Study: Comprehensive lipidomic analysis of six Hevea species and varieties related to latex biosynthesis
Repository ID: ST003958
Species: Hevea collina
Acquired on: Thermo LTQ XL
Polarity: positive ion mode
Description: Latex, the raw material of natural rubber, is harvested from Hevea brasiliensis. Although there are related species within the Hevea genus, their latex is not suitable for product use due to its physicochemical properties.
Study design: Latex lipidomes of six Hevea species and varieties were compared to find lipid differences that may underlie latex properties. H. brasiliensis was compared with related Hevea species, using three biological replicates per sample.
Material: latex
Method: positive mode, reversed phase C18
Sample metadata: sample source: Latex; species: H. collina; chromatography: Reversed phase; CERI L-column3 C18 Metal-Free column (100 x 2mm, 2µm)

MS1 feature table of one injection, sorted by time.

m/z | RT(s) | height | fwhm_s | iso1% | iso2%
746.3 | 1250 | 2.1e3 | 27 | - | -
565.6 | 1253 | 8.6e3 | 15 | 40 | -
341.1 | 1256 | 6.9e3 | 81 | - | -
999.7 | 1256 | 3.6e3 | 13 | - | -
639.2 | 1256 | 3.5e3 | 27 | - | -
619.5 | 1256 | 2.6e3 | 27 | - | -
1035.7 | 1259 | 7.2e3 | 23 | - | -
977.7 | 1259 | 6.8e3 | 18 | - | -
519.2 | 1259 | 4.4e3 | 68 | - | -
834.6 | 1259 | 4.3e3 | 17 | - | -
951.6 | 1263 | 4.3e3 | 16 | - | -
996.7 | 1263 | 3.3e3 | 23 | - | -
297.1 | 1263 | 3.1e3 | 60 | - | -
992.7 | 1267 | 5.4e3 | 56 | - | -
770.6 | 1267 | 4.5e3 | 48 | - | -
349.2 | 1267 | 3.6e3 | 71 | - | -
1011.5 | 1271 | 6.5e3 | 166 | - | -
225.0 | 1271 | 3.7e3 | 105 | - | -
291.2 | 1275 | 5.7e3 | 16 | - | -
687.3 | 1275 | 4.0e3 | 127 | - | -
783.4 | 1275 | 2.7e3 | 32 | - | -
758.2 | 1279 | 6.3e3 | 16 | - | -
991.7 | 1279 | 5.9e3 | 53 | - | -
430.1 | 1279 | 3.7e3 | 33 | - | -
1010.7 | 1279 | 3.5e3 | 25 | - | -
596.2 | 1279 | 2.5e3 | 52 | - | -
551.5 | 1283 | 7.4e3 | 29 | 34 | -
785.7 | 1283 | 6.7e3 | 21 | - | -
761.6 | 1283 | 6.1e3 | 21 | - | -
313.3 | 1283 | 5.3e3 | 25 | - | -
976.7 | 1283 | 2.8e3 | 25 | - | -
427.1 | 1283 | 2.6e3 | 126 | - | -
829.2 | 1288 | 2.2e3 | 36 | - | -
1026.8 | 1292 | 4.9e3 | 29 | - | -
331.2 | 1292 | 4.8e3 | 123 | - | -
1033.7 | 1292 | 3.7e3 | 25 | - | -
763.3 | 1292 | 3.0e3 | 29 | - | -
791.4 | 1292 | 2.8e3 | 70 | - | -
690.6 | 1296 | 7.6e3 | 25 | - | -
1054.8 | 1296 | 6.9e3 | 21 | - | -
1031.7 | 1296 | 4.9e3 | 21 | - | -
1296.4 | 1296 | 3.3e3 | 25 | - | -
413.3 | 1296 | 2.6e3 | 37 | - | -
1077.8 | 1300 | 8.9e3 | 17 | - | -
223.1 | 1300 | 6.7e3 | 125 | - | -
1294.4 | 1300 | 3.3e3 | 25 | - | -
790.4 | 1304 | 4.5e3 | 33 | - | -
1070.8 | 1308 | 4.9e3 | 17 | - | -
1005.7 | 1308 | 4.8e3 | 37 | - | -
327.3 | 1308 | 3.4e3 | 154 | - | -
1047.8 | 1308 | 3.0e3 | 25 | - | -
614.4 | 1312 | 6.2e3 | 16 | - | -
1040.8 | 1312 | 6.1e3 | 17 | - | -
1068.8 | 1312 | 5.3e3 | 16 | - | -
1006.7 | 1312 | 5.2e3 | 21 | - | -
532.4 | 1312 | 4.6e3 | 195 | - | -
793.2 | 1312 | 3.9e3 | 122 | - | -
297.1 | 1312 | 3.9e3 | 49 | - | -
639.2 | 1316 | 3.6e3 | 86 | - | -
813.2 | 1320 | 5.1e3 | 199 | - | -
1021.8 | 1320 | 4.9e3 | 16 | - | -
1011.4 | 1320 | 4.8e3 | 20 | - | -
790.4 | 1320 | 3.9e3 | 20 | - | -
862.7 | 1320 | 3.2e3 | 24 | - | -
977.7 | 1324 | 5.3e3 | 41 | - | -
397.3 | 1324 | 2.3e3 | 24 | - | -
755.6 | 1329 | 7.2e3 | 16 | - | -
652.6 | 1329 | 6.8e3 | 20 | - | -
223.1 | 1329 | 4.9e3 | 33 | - | -
721.6 | 1329 | 2.9e3 | 49 | - | -
1080.3 | 1329 | 2.8e3 | 49 | - | -
1146.6 | 1329 | 2.6e3 | 41 | - | -
281.1 | 1333 | 6.3e3 | 33 | - | -
415.1 | 1333 | 5.3e3 | 29 | - | -
664.6 | 1333 | 4.4e3 | 16 | - | -
789.2 | 1333 | 4.2e3 | 142 | - | -
835.2 | 1333 | 4.2e3 | 24 | - | -
767.3 | 1333 | 3.3e3 | 37 | - | -
910.7 | 1337 | 6.3e3 | 33 | - | -
876.7 | 1337 | 4.6e3 | 37 | - | -
487.3 | 1337 | 4.3e3 | 109 | - | -
249.1 | 1337 | 3.7e3 | 77 | - | -
763.3 | 1337 | 3.1e3 | 28 | - | -
1003.3 | 1341 | 7.9e3 | 203 | - | -
798.7 | 1341 | 5.3e3 | 33 | - | -
784.7 | 1349 | 8.4e3 | 24 | 61 | -
809.6 | 1349 | 7.5e3 | 16 | - | -
804.7 | 1349 | 5.0e3 | 33 | - | -
789.6 | 1349 | 4.7e3 | 20 | - | -
661.5 | 1357 | 7.3e3 | 20 | - | -
745.3 | 1357 | 6.7e3 | 191 | - | -
790.4 | 1357 | 6.1e3 | 57 | - | -
947.7 | 1357 | 5.9e3 | 28 | - | -
968.8 | 1361 | 8.5e3 | 16 | - | -
737.2 | 1361 | 3.8e3 | 57 | - | -
596.2 | 1361 | 3.6e3 | 41 | - | -
831.7 | 1365 | 5.1e3 | 20 | - | -
851.6 | 1365 | 4.1e3 | 20 | - | -
691.6 | 1365 | 3.7e3 | 37 | - | -
1003.8 | 1369 | 7.9e3 | 29 | - | -
1260.6 | 1369 | 3.6e3 | 114 | - | -
793.2 | 1373 | 3.8e3 | 41 | - | -
767.3 | 1373 | 3.5e3 | 20 | - | -
709.5 | 1373 | 2.9e3 | 29 | - | -
1443.4 | 1377 | 3.6e3 | 37 | - | -
884.3 | 1385 | 5.5e3 | 114 | - | -
401.1 | 1385 | 4.9e3 | 142 | - | -
762.3 | 1390 | 6.1e3 | 45 | - | -
519.2 | 1390 | 5.6e3 | 102 | - | -
595.2 | 1394 | 6.8e3 | 300 | - | -
1079.3 | 1394 | 4.3e3 | 166 | - | -
221.1 | 1407 | 7.5e3 | 72 | - | -
595.2 | 1418 | 7.1e3 | 28 | - | -
359.0 | 1418 | 6.0e3 | 28 | - | -
427.3 | 1422 | 5.9e3 | 19 | - | -
503.1 | 1425 | 8.4e3 | 20 | - | -
1079.8 | 1425 | 8.4e3 | 20 | - | -
532.4 | 1425 | 4.9e3 | 44 | - | -
813.2 | 1429 | 6.2e3 | 48 | - | -
790.4 | 1429 | 6.1e3 | 16 | - | -
415.0 | 1429 | 6.0e3 | 88 | - | -
866.7 | 1437 | 8.9e3 | 28 | - | -
754.6 | 1437 | 7.5e3 | 28 | - | -
728.7 | 1437 | 3.7e3 | 24 | - | -
737.2 | 1441 | 3.9e3 | 28 | - | -
755.6 | 1445 | 8.5e3 | 20 | - | -
503.1 | 1445 | 7.3e3 | 89 | - | -
519.2 | 1445 | 5.0e3 | 77 | - | -
597.3 | 1445 | 3.5e3 | 28 | - | -
746.5 | 1450 | 7.3e3 | 16 | - | -
401.1 | 1450 | 5.0e3 | 73 | - | -
395.4 | 1454 | 5.6e3 | 37 | - | -
902.8 | 1454 | 4.6e3 | 24 | - | -
297.1 | 1454 | 3.7e3 | 57 | - | -
487.3 | 1454 | 3.7e3 | 16 | - | -
281.1 | 1466 | 6.6e3 | 61 | - | -
203.1 | 1466 | 3.0e3 | 28 | - | -
923.7 | 1470 | 8.2e3 | 20 | - | -
1226.9 | 1470 | 7.1e3 | 16 | - | -
812.7 | 1470 | 6.1e3 | 28 | - | -
1082.8 | 1470 | 4.6e3 | 16 | - | -
1025.3 | 1470 | 3.7e3 | 33 | - | -
684.6 | 1474 | 2.9e3 | 24 | - | -
349.2 | 1478 | 4.9e3 | 85 | - | -
687.2 | 1478 | 4.2e3 | 65 | - | -
1018.8 | 1486 | 8.4e3 | 16 | - | -
716.2 | 1486 | 8.4e3 | 96 | - | -
793.2 | 1486 | 5.3e3 | 57 | - | -
327.3 | 1486 | 4.3e3 | 85 | - | -
1009.7 | 1486 | 4.1e3 | 24 | - | -
737.2 | 1486 | 4.0e3 | 24 | - | -
595.2 | 1490 | 7.8e3 | 69 | - | -
299.1 | 1490 | 6.3e3 | 69 | - | -
219.2 | 1490 | 5.2e3 | 36 | - | -
728.7 | 1490 | 3.9e3 | 32 | - | -
641.5 | 1494 | 5.8e3 | 20 | - | -
359.0 | 1494 | 5.8e3 | 65 | - | -
789.2 | 1494 | 4.9e3 | 88 | - | -
902.8 | 1498 | 6.7e3 | 16 | - | -
945.6 | 1498 | 6.3e3 | 16 | - | -
920.7 | 1502 | 6.3e3 | 28 | - | -
639.2 | 1502 | 5.0e3 | 85 | - | -
905.2 | 1502 | 3.3e3 | 20 | - | -
359.0 | 1590 | 7.2e3 | 22 | - | -
809.7 | 1625 | 8.9e3 | 23 | - | -
808.7 | 1625 | 8.7e3 | 19 | - | -
702.6 | 1625 | 8.6e3 | 95 | - | -
341.1 | 1636 | 6.6e3 | 74 | - | -
503.1 | 1656 | 8.6e3 | 78 | - | -
864.8 | 1656 | 8.2e3 | 32 | - | -
789.2 | 1656 | 7.7e3 | 20 | - | -
1146.6 | 1660 | 6.5e3 | 52 | - | -
359.0 | 1660 | 6.1e3 | 68 | - | -
980.8 | 1668 | 8.2e3 | 52 | - | -
763.3 | 1668 | 6.7e3 | 153 | - | -
647.5 | 1676 | 5.5e3 | 84 | - | -
890.8 | 1680 | 8.8e3 | 20 | - | -
714.6 | 1680 | 8.4e3 | 92 | - | -
1012.5 | 1680 | 5.1e3 | 24 | - | -
699.6 | 1684 | 6.2e3 | 64 | - | -
865.8 | 1684 | 5.4e3 | 32 | - | -
1096.3 | 1684 | 4.3e3 | 28 | - | -
1343.1 | 1688 | 7.0e3 | 24 | - | -
219.2 | 1688 | 6.8e3 | 92 | - | -
1303.3 | 1688 | 4.1e3 | 20 | - | -
789.2 | 1692 | 8.6e3 | 177 | - | -
579.5 | 1692 | 8.2e3 | 32 | - | -
1023.9 | 1692 | 6.7e3 | 36 | - | -
1009.8 | 1692 | 5.2e3 | 28 | - | -
975.3 | 1696 | 8.8e3 | 156 | - | -
937.8 | 1696 | 8.3e3 | 44 | - | -
1095.3 | 1700 | 8.1e3 | 60 | - | -
429.1 | 1700 | 8.0e3 | 145 | - | -
431.3 | 1700 | 7.6e3 | 24 | - | -
221.1 | 1700 | 6.3e3 | 140 | - | -
892.8 | 1700 | 6.0e3 | 20 | - | -
956.9 | 1700 | 5.2e3 | 20 | - | -
225.0 | 1700 | 4.5e3 | 44 | - | -
281.1 | 1708 | 6.1e3 | 24 | - | -
503.1 | 1708 | 5.9e3 | 92 | - | -
1495.3 | 1712 | 7.3e3 | 40 | - | -
445.1 | 1712 | 7.0e3 | 161 | - | -
532.3 | 1716 | 5.4e3 | 56 | - | -
297.1 | 1716 | 3.8e3 | 24 | - | -
992.9 | 1720 | 7.3e3 | 40 | - | -
1081.3 | 1720 | 7.0e3 | 48 | - | -
209.1 | 1720 | 5.8e3 | 32 | - | -
790.4 | 1720 | 5.5e3 | 28 | - | -
295.1 | 1720 | 5.2e3 | 48 | - | -
885.3 | 1720 | 5.1e3 | 68 | - | -
1360.9 | 1724 | 8.0e3 | 44 | - | -
331.2 | 1724 | 7.3e3 | 160 | - | -
687.2 | 1724 | 6.6e3 | 116 | - | -
1260.5 | 1724 | 5.9e3 | 137 | - | -
415.2 | 1724 | 4.5e3 | 28 | - | -
961.9 | 1728 | 8.9e3 | 24 | - | -
369.1 | 1728 | 7.5e3 | 28 | - | -
1297.9 | 1728 | 7.1e3 | 16 | - | -
1030.9 | 1728 | 4.4e3 | 24 | - | -
926.3 | 1728 | 4.3e3 | 64 | - | -
794.2 | 1728 | 4.0e3 | 48 | - | -
796.7 | 1728 | 3.9e3 | 32 | - | -
503.1 | 1732 | 6.3e3 | 60 | - | -
1211.3 | 1736 | 6.0e3 | 32 | - | -
299.1 | 1736 | 5.5e3 | 44 | - | -
415.1 | 1740 | 6.5e3 | 84 | - | -
1211.9 | 1740 | 3.6e3 | 20 | - | -
1448.4 | 1744 | 7.9e3 | 24 | - | -
596.2 | 1748 | 5.5e3 | 89 | - | -
349.2 | 1752 | 7.2e3 | 207 | - | -
327.3 | 1752 | 6.1e3 | 117 | - | -
962.9 | 1752 | 6.0e3 | 24 | 60 | -
203.1 | 1752 | 5.9e3 | 28 | - | -
431.3 | 1752 | 4.8e3 | 28 | - | -
950.9 | 1756 | 7.6e3 | 40 | - | -
746.3 | 1756 | 5.6e3 | 60 | - | -
281.1 | 1760 | 6.1e3 | 44 | - | -
1572.4 | 1764 | 4.3e3 | 44 | - | -
964.9 | 1768 | 7.1e3 | 36 | - | -
1581.4 | 1772 | 8.3e3 | 20 | - | -
790.3 | 1772 | 5.8e3 | 73 | - | -
1081.3 | 1772 | 4.5e3 | 85 | - | -
1581.0 | 1776 | 6.6e3 | 40 | - | -
597.3 | 1776 | 5.0e3 | 133 | - | -
532.4 | 1776 | 4.3e3 | 84 | - | -
793.2 | 1785 | 5.7e3 | 121 | - | -
1095.3 | 1785 | 5.7e3 | 73 | - | -
209.1 | 1789 | 5.7e3 | 56 | - | -
1247.1 | 1797 | 6.4e3 | 24 | - | -
1031.5 | 1797 | 4.8e3 | 91 | - | -
249.1 | 1805 | 5.8e3 | 95 | - | -
1096.3 | 1805 | 5.6e3 | 65 | - | -
427.1 | 1805 | 2.6e3 | 28 | - | -
1146.6 | 1813 | 8.9e3 | 28 | - | -
1303.3 | 1813 | 6.5e3 | 69 | - | -
299.1 | 1817 | 6.6e3 | 124 | - | -
209.1 | 1817 | 6.3e3 | 77 | - | -
481.9 | 1817 | 2.8e3 | 32 | - | -
297.1 | 1829 | 3.2e3 | 54 | - | -
341.1 | 1837 | 7.7e3 | 40 | - | -
639.2 | 1837 | 5.5e3 | 73 | - | -
905.2 | 1845 | 5.3e3 | 45 | - | -
1012.5 | 1845 | 3.6e3 | 24 | - | -
790.4 | 1849 | 5.4e3 | 66 | - | -
408.8 | 1849 | 3.3e3 | 29 | - | -
705.6 | 1852 | 6.2e3 | 35 | 56 | -
737.2 | 1852 | 3.4e3 | 23 | - | -
813.2 | 1855 | 5.5e3 | 33 | 66 | -
721.6 | 1855 | 2.8e3 | 27 | - | -
464.8 | 1858 | 4.9e3 | 25 | - | -
401.1 | 1860 | 4.8e3 | 50 | - | -
225.1 | 1860 | 2.3e3 | 19 | - | -
509.8 | 1861 | 5.9e3 | 20 | - | -
532.4 | 1861 | 3.4e3 | 15 | - | -
479.9 | 1861 | 3.1e3 | 10 | - | -
330.8 | 1861 | 7.9e3 | 5 | - | -
404.8 | 1861 | 4.5e3 | 13 | - | -
341.1 | 1862 | 7.2e3 | 14 | - | -
415.0 | 1862 | 4.9e3 | 108 | - | -
466.8 | 1864 | 8.0e3 | 8 | - | -
330.8 | 1864 | 7.0e3 | 7 | - | -
569.9 | 1864 | 6.0e3 | 32 | - | -
527.9 | 1864 | 5.9e3 | 8 | - | -
445.8 | 1864 | 4.6e3 | 18 | - | -
415.1 | 1864 | 4.0e3 | 58 | - | -
490.8 | 1866 | 4.2e3 | 27 | - | -
221.1 | 1866 | 3.2e3 | 49 | - | -
519.2 | 1869 | 7.9e3 | 8 | - | -
791.4 | 1869 | 3.8e3 | 11 | - | -
281.1 | 1870 | 4.0e3 | 28 | - | -
242.8 | 1871 | 2.9e3 | 9 | - | -
331.2 | 1872 | 3.5e3 | 8 | - | -
359.0 | 1873 | 5.6e3 | 145 | - | -
371.1 | 1873 | 2.7e3 | 8 | - | -
281.1 | 1874 | 3.2e3 | 5 | - | -
767.3 | 1875 | 5.3e3 | 37 | 57 | -
783.4 | 1878 | 2.5e3 | 18 | - | -
467.8 | 1879 | 5.5e3 | 10 | - | -
762.3 | 1879 | 4.3e3 | 18 | - | -
1106.7 | 1885 | 4.2e3 | 26 | - | -
227.0 | 1885 | 5.7e3 | 23 | - | -
221.1 | 1886 | 2.5e3 | 21 | - | -
791.4 | 1886 | 2.1e3 | 13 | - | -
429.1 | 1887 | 5.5e3 | 53 | - | -
341.1 | 1887 | 5.4e3 | 23 | - | -
355.1 | 1890 | 6.4e3 | 38 | - | -
219.2 | 1890 | 3.1e3 | 37 | - | -
1146.6 | 1892 | 2.4e3 | 30 | - | -
509.9 | 1893 | 4.0e3 | 11 | - | -
209.1 | 1893 | 2.9e3 | 13 | - | -
503.1 | 1897 | 2.9e3 | 29 | - | -
359.0 | 1904 | 4.9e3 | 29 | - | -
341.1 | 1905 | 4.6e3 | 9 | - | -
209.1 | 1905 | 2.3e3 | 3 | - | -
341.1 | 1911 | 5.9e3 | 9 | - | -
415.1 | 1911 | 2.6e3 | 28 | - | -
767.3 | 1914 | 2.5e3 | 5 | - | -
401.1 | 1916 | 3.1e3 | 23 | - | -
221.1 | 1916 | 2.5e3 | 3 | - | -
341.1 | 1917 | 4.0e3 | 5 | - | -
219.2 | 1920 | 2.9e3 | 11 | - | -
221.0 | 1920 | 2.5e3 | 4 | - | -
1146.6 | 1922 | 3.0e3 | 26 | - | -
415.1 | 1926 | 2.3e3 | 4 | - | -
355.1 | 1930 | 6.7e3 | 14 | - | -
341.1 | 1931 | 5.7e3 | 19 | - | -
221.0 | 1933 | 2.9e3 | 11 | - | -
359.0 | 1940 | 5.0e3 | 61 | - | -
401.1 | 1940 | 2.5e3 | 8 | - | -
221.1 | 1944 | 3.3e3 | 11 | - | -
281.1 | 1944 | 3.6e3 | 30 | - | -
221.0 | 1946 | 3.0e3 | 12 | - | -
281.1 | 1947 | 3.5e3 | 61 | - | -
1146.6 | 1949 | 2.5e3 | 4 | - | -
288.9 | 1950 | 3.5e3 | 8 | - | -
223.0 | 1953 | 2.7e3 | 8 | - | -
341.1 | 1953 | 4.1e3 | 9 | - | -
415.1 | 1953 | 3.7e3 | 9 | - | -
350.9 | 1956 | 1.9e3 | 5 | - | -
429.1 | 1958 | 6.0e3 | 18 | - | -
221.1 | 1958 | 3.0e3 | 20 | - | -
282.9 | 1958 | 2.6e3 | 4 | - | -
203.1 | 1959 | 1.5e3 | 7 | - | -
401.0 | 1960 | 2.9e3 | 5 | - | -
341.1 | 1962 | 4.4e3 | 8 | - | -
1146.6 | 1963 | 2.5e3 | 6 | - | -
223.1 | 1965 | 1.9e3 | 11 | - | -
288.9 | 1967 | 2.3e3 | 15 | - | -
299.1 | 1968 | 5.7e3 | 39 | - | -
282.9 | 1969 | 2.3e3 | 7 | - | -
282.9 | 1972 | 3.1e3 | 6 | - | -
341.1 | 1974 | 3.2e3 | 6 | - | -
219.2 | 1974 | 2.1e3 | 5 | - | -
221.1 | 1975 | 3.8e3 | 8 | - | -
341.1 | 1979 | 4.8e3 | 10 | - | -
1163.7 | 1980 | 1.5e3 | 3 | - | -
401.1 | 1983 | 2.3e3 | 6 | - | -
221.1 | 1985 | 3.8e3 | 6 | - | -
341.1 | 1986 | 4.0e3 | 13 | - | -
255.9 | 1987 | 2.7e3 | 8 | - | -
341.1 | 1990 | 5.1e3 | 4 | - | -
281.1 | 1990 | 3.1e3 | 8 | - | -
221.0 | 1990 | 2.9e3 | 8 | - | -
503.1 | 1995 | 3.1e3 | 22 | - | -
221.1 | 1996 | 2.9e3 | 9 | - | -
299.1 | 1997 | 6.0e3 | 22 | - | -
341.1 | 1999 | 3.9e3 | 13 | - | -
1146.6 | 2001 | 2.8e3 | 34 | - | -
281.1 | 2002 | 3.0e3 | 23 | - | -
350.9 | 2002 | 2.3e3 | 4 | - | -
221.1 | 2007 | 2.9e3 | 16 | - | -
1181.1 | 2008 | 2.0e3 | 5 | - | -
341.1 | 2016 | 4.0e3 | 8 | - | -
255.9 | 2018 | 3.4e3 | 43 | - | -
221.1 | 2018 | 3.1e3 | 10 | - | -
355.1 | 2021 | 8.2e3 | 43 | - | -
341.1 | 2023 | 4.2e3 | 23 | - | -
223.0 | 2023 | 2.2e3 | 7 | - | -
225.0 | 2023 | 1.9e3 | 8 | - | -
415.0 | 2032 | 5.7e3 | 99 | - | -
281.0 | 2037 | 4.0e3 | 59 | - | -
221.1 | 2039 | 4.8e3 | 35 | - | -
223.1 | 2039 | 2.3e3 | 9 | - | -
1146.6 | 2046 | 2.8e3 | 31 | - | -
341.1 | 2048 | 3.8e3 | 7 | - | -
341.1 | 2050 | 3.8e3 | 9 | - | -
255.9 | 2050 | 2.4e3 | 15 | - | -
415.0 | 2054 | 5.4e3 | 11 | - | -
341.1 | 2060 | 3.0e3 | 7 | - | -
341.1 | 2064 | 3.8e3 | 8 | - | -
1146.6 | 2064 | 2.8e3 | 19 | - | -
283.0 | 2065 | 1.7e3 | 8 | - | -
223.1 | 2066 | 2.4e3 | 9 | - | -
281.1 | 2066 | 2.3e3 | 10 | - | -
1181.0 | 2066 | 1.8e3 | 8 | - | -
415.1 | 2071 | 2.6e3 | 7 | - | -
299.1 | 2074 | 4.6e3 | 10 | - | -
219.2 | 2074 | 2.3e3 | 10 | - | -
355.1 | 2078 | 8.7e3 | 10 | - | -
341.1 | 2078 | 4.5e3 | 10 | - | -
1163.7 | 2088 | 2.0e3 | 8 | - | -
1303.3 | 2092 | 2.0e3 | 7 | - | -
